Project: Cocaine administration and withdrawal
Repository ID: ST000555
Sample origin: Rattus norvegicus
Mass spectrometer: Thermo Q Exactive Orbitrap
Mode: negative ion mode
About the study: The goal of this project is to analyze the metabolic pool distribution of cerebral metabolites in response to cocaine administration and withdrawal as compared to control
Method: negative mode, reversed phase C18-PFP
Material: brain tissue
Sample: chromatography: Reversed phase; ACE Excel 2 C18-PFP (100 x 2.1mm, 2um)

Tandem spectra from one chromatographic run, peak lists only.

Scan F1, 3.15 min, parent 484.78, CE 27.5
242.14(100); 225.06(4)

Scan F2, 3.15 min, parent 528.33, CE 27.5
511.01(4); 510.13(4)
508.89(11); 390.22(4)
367.20(17); 366.17(100)
358.26(4); 335.15(5)
334.19(26); 300.17(9)

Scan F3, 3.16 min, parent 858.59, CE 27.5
748.54(9); 747.65(100)

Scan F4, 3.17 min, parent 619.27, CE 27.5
601.35(7); 583.24(4)
576.42(35); 575.25(100)
504.17(3); 502.74(4)
409.23(17); 376.31(3)
375.20(11); 373.94(3)
365.21(5); 264.17(5)
226.11(33); 211.09(10)
208.12(11)

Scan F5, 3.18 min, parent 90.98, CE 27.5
90.90(100); 88.90(4)
70.90(7); 58.93(5)

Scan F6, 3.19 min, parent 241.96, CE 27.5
225.96(7); 224.88(100)

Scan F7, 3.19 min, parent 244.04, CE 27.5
227.99(9); 226.93(100)
226.06(10); 225.24(9)

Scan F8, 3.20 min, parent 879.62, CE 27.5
871.53(6); 870.61(43)
863.28(14); 862.23(65)
861.38(26); 858.41(5)
857.02(6); 856.22(8)
853.27(9); 852.58(6)
848.02(5); 821.84(7)
820.94(16); 812.48(5)
807.43(5); 806.71(10)
804.81(6); 798.65(20)
797.68(36); 789.70(15)
788.92(14); 777.45(4)
772.91(33); 772.22(100)
768.21(7); 767.08(6)
763.23(10); 690.56(7)

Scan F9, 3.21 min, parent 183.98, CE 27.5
184.08(4); 168.88(6)
165.98(4); 165.03(69)
154.84(15); 154.07(5)
153.13(5); 151.95(11)
142.82(5); 141.14(5)
140.02(24); 139.00(100)
137.07(11); 124.87(7)
121.13(4); 112.11(4)
108.79(3); 106.79(5)
101.88(3); 101.12(16)
96.83(7); 88.91(74)
69.04(8); 56.89(12)

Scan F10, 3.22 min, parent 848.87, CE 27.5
839.53(46); 834.48(9)
833.78(21); 832.19(13)
831.26(10); 830.37(17)
828.21(13); 827.22(79)
826.43(100); 818.45(27)
817.53(45); 804.72(23)
804.05(11); 802.95(9)
796.37(10); 795.45(12)
782.45(12); 773.91(9)
742.47(11); 738.36(16)
737.46(48); 736.47(9)
733.40(8); 727.89(9)
716.58(9); 715.68(40)
703.12(13); 602.26(10)

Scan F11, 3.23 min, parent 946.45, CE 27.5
929.49(12); 928.42(36)
917.51(38); 916.53(100)
899.48(6); 898.45(8)
483.41(4); 482.27(20)

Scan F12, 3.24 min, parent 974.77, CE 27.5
965.58(6); 964.97(19)
961.46(7); 960.57(8)
959.71(34); 957.83(15)
957.12(32); 956.34(50)
954.19(16); 953.50(14)
952.67(100); 951.83(19)
944.17(62); 942.74(19)
938.12(15); 936.05(9)
931.96(9); 930.98(24)
930.11(17); 923.14(8)
916.09(8); 915.38(10)
899.63(9); 864.26(6)
863.01(26); 840.74(5)
825.76(6); 798.40(6)

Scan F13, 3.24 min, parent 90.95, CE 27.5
90.96(100); 89.10(2)
70.93(8); 58.95(5)

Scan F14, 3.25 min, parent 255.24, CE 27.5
255.27(12); 241.19(17)
240.08(45); 238.25(9)
237.44(15); 236.71(97)
235.58(13); 229.02(9)
226.88(8); 225.87(8)
224.15(30); 223.11(8)
222.01(57); 215.35(18)
213.29(9); 212.15(15)
211.07(13); 209.73(16)
197.53(11); 196.07(13)
194.00(27); 191.92(77)
182.99(100); 180.93(99)
180.11(16); 179.15(9)
137.76(7); 79.70(6)

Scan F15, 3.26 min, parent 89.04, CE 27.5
88.91(100); 70.91(1)
58.94(1)

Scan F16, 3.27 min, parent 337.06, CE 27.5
294.06(5); 293.09(100)

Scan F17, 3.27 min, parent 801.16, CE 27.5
690.54(86); 689.90(100)
668.27(5)

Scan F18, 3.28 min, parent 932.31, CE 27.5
922.56(35); 915.15(8)
914.21(47); 913.47(26)
910.28(18); 909.35(16)
907.95(3); 902.59(3)
901.61(39); 900.73(100)
891.77(6); 820.82(4)
757.16(3); 748.75(6)
747.95(10); 664.37(3)

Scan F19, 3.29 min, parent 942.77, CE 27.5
933.22(17); 932.10(9)
925.95(17); 925.18(61)
924.36(29); 921.54(24)
920.72(45); 919.61(14)
918.70(12); 916.27(7)
915.61(6); 913.04(11)
912.06(100); 911.31(45)
908.94(6); 899.56(10)
898.63(10); 897.45(29)
889.73(6); 882.99(7)
863.48(7); 862.16(26)
855.24(7); 832.59(8)
759.55(10); 664.31(12)
637.22(14); 539.26(22)

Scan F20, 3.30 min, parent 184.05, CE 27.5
183.98(8); 165.93(12)
164.99(100); 155.16(6)
154.18(4); 152.91(13)
151.13(6); 149.81(8)
147.27(7); 141.97(4)
141.03(19); 140.10(29)
139.07(89); 137.07(7)
125.23(7); 124.30(3)
121.02(16); 112.90(12)
109.07(4); 101.22(13)
98.99(6); 94.29(5)
93.21(5); 92.08(14)
88.81(48); 56.80(9)

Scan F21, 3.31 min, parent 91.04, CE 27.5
90.95(100); 88.91(3)
70.97(9); 58.98(6)

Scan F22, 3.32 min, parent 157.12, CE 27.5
157.12(100); 139.04(4)
127.97(2); 126.98(1)
125.06(1); 116.94(1)
113.04(9); 112.03(1)
111.00(2); 86.90(1)

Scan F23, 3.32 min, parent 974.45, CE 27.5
965.29(12); 958.04(17)
956.63(37); 955.52(11)
952.76(100); 951.50(96)
945.45(16); 943.78(47)
942.57(30); 932.78(31)
930.21(59); 928.82(19)
915.00(87); 912.89(13)
911.83(10); 893.83(32)
862.52(20); 854.95(10)
846.46(11); 838.43(22)
816.65(39); 806.23(16)
783.08(74); 710.12(14)
699.22(21); 637.10(39)
540.39(10); 539.26(23)

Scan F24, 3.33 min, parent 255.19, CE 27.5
255.40(10); 241.15(4)
239.19(4); 237.16(27)
212.09(18); 211.23(100)
210.53(28); 192.06(3)
180.00(17); 130.98(13)
86.90(5); 73.96(17)

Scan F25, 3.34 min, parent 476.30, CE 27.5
282.12(10); 280.99(100)
194.02(4)

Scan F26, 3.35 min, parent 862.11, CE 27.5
853.55(7); 852.88(25)
844.60(31); 843.71(15)
840.91(4); 840.26(9)
832.19(5); 831.23(19)
828.89(3); 819.53(3)
818.93(4); 815.01(6)
803.67(6); 773.39(26)
772.56(100); 764.59(12)
763.68(40); 750.54(5)
740.41(4); 732.51(11)
724.39(11); 723.50(22)

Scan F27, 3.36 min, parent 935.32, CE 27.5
927.37(6); 926.13(44)
925.48(10); 924.47(6)
918.01(29); 917.22(52)
915.90(6); 912.80(11)
911.46(18); 904.41(5)
903.62(16); 873.12(16)
857.75(5); 850.30(5)
824.33(7); 822.58(8)
797.51(4); 761.95(4)
737.62(5); 639.45(6)
638.35(23); 637.22(100)
620.19(14); 619.19(54)
557.39(9); 541.21(5)
540.27(33); 539.25(86)

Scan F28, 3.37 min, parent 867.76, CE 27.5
858.43(41); 857.65(100)
853.95(8); 853.12(59)
852.31(23); 850.53(11)
848.26(8); 846.73(62)
845.64(90); 844.56(8)
838.80(26); 837.89(34)
836.60(26); 831.86(12)
830.77(30); 824.36(7)
816.36(14); 814.96(11)
809.28(8); 796.97(13)
796.25(48); 795.28(47)
787.66(8); 780.83(8)
483.40(8); 482.32(28)
438.41(21); 402.37(7)

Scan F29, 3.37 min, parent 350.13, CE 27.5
263.08(100); 245.07(18)
211.13(14)

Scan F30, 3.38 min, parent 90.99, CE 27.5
90.92(100); 89.02(4)
70.94(7); 59.00(5)

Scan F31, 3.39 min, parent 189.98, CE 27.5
190.04(37); 175.05(13)
148.05(5); 147.00(100)

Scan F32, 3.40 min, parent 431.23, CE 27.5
414.35(4); 413.31(5)
412.28(15); 387.34(3)
385.72(3); 355.34(20)
352.18(12); 351.25(61)
350.44(21); 349.10(100)
337.20(4); 334.26(4)
320.25(12); 319.15(77)
306.17(7); 305.14(35)
290.30(5); 287.23(4)
276.15(3); 275.23(18)
274.49(5); 273.19(29)
241.15(17)

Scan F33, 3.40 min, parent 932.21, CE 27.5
921.50(12); 914.62(20)
913.82(15); 912.69(9)
850.95(6); 850.32(8)
841.03(5); 821.69(24)
820.62(100); 812.13(4)
776.56(3); 775.69(9)
740.55(9); 739.62(25)

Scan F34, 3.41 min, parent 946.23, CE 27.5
937.61(7); 935.77(9)
929.86(4); 929.08(4)
927.23(4); 926.45(5)
914.53(15); 913.40(4)
911.38(4); 892.97(4)
868.89(5); 866.69(4)
854.59(5); 812.21(4)
808.74(4); 722.81(4)
678.36(4); 677.21(7)
672.22(5); 661.19(5)
660.30(39); 659.17(100)
641.23(7); 616.43(5)
562.35(9); 561.28(36)
540.25(4); 539.35(11)

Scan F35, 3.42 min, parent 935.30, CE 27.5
926.06(43); 924.54(10)
919.22(6); 918.16(17)
917.20(58); 915.68(11)
904.37(4); 857.79(6)
639.31(6); 638.29(34)
637.32(100); 621.31(3)
620.28(14); 619.32(46)
557.37(10); 541.33(4)
540.29(35); 539.28(93)

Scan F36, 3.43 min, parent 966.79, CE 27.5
957.85(18); 956.99(49)
956.34(13); 949.61(22)
948.93(41); 948.06(59)
944.18(45); 943.38(23)
937.26(15); 935.72(51)
890.08(13); 889.28(20)
888.43(28); 867.13(14)
866.28(33); 855.36(14)
840.92(16); 703.27(17)
702.44(21); 701.17(54)
700.50(55); 699.24(100)
638.36(21); 637.37(30)
619.11(21); 601.16(30)
540.37(19); 539.36(47)

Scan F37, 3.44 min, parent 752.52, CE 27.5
736.79(4); 642.32(14)
641.47(100)

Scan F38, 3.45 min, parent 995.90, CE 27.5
986.59(4); 981.00(26)
978.58(17); 977.77(41)
974.55(5); 973.75(14)
972.10(54); 966.25(43)
965.59(21); 964.75(100)
963.23(8); 957.50(4)
956.80(13); 955.77(8)
951.19(16); 872.54(3)
812.84(4); 812.04(9)
790.30(3); 664.39(3)
554.44(3)

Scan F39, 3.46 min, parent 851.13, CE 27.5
740.47(15); 739.61(100)

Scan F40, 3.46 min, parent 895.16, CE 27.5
881.04(5); 880.15(100)
877.05(12); 872.01(12)
871.09(85); 866.13(9)
865.18(89); 862.15(5)
856.19(28); 850.14(24)
841.22(6); 835.14(3)
784.07(14); 783.09(64)

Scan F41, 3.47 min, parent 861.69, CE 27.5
751.38(14); 750.59(100)
729.50(5); 728.65(16)

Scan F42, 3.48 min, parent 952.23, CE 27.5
937.92(11); 937.05(80)
934.98(4); 934.12(11)
929.05(13); 928.20(100)
923.03(18); 922.23(70)
920.01(3); 919.28(7)
914.13(7); 913.47(8)
912.86(13); 907.66(14)
906.90(9); 898.23(7)
873.09(4); 841.22(3)
739.63(3)

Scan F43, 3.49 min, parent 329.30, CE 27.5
312.25(6); 311.17(33)
285.08(4); 272.24(17)
271.23(100); 267.32(3)
253.27(5)

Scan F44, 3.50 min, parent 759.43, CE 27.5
748.34(52); 746.70(5)
745.73(5); 744.72(22)
743.77(100); 741.87(5)
740.01(7); 739.28(18)
737.69(6); 728.01(9)
714.47(3); 709.87(4)
705.29(9); 704.22(23)
701.06(6); 695.80(5)
691.60(11); 648.85(4)
602.57(3); 377.92(8)

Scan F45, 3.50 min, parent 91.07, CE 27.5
90.89(100); 89.03(2)
70.93(8); 58.93(8)

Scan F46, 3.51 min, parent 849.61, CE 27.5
839.67(4); 833.77(7)
827.59(4); 826.68(5)
824.58(5); 818.21(3)
817.27(6); 816.16(100)
811.43(10); 794.40(18)
789.84(4); 775.62(5)
766.46(5); 761.35(3)
760.71(8); 739.42(30)
708.60(3)

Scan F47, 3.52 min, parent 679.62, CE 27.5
653.64(9); 652.80(100)
649.39(17); 647.87(5)
635.54(4); 609.45(5)
608.31(3); 516.90(8)
506.93(5)

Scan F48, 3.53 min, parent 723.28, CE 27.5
712.10(11); 711.05(3)
709.35(3); 708.47(6)
707.71(100); 704.32(4)
703.36(10); 696.79(9)
689.01(5)

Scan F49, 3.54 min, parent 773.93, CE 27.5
762.67(5); 758.61(100)
757.92(6); 754.80(8)
754.20(21); 726.23(5)

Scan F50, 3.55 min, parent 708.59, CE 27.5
694.35(15); 693.55(100)
692.42(4); 690.40(5)
685.60(5); 684.57(47)
681.87(4); 679.49(3)
678.66(48); 675.80(6)
669.51(9); 663.75(6)

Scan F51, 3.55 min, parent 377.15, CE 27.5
332.23(3); 298.15(20)
297.10(100); 244.16(5)
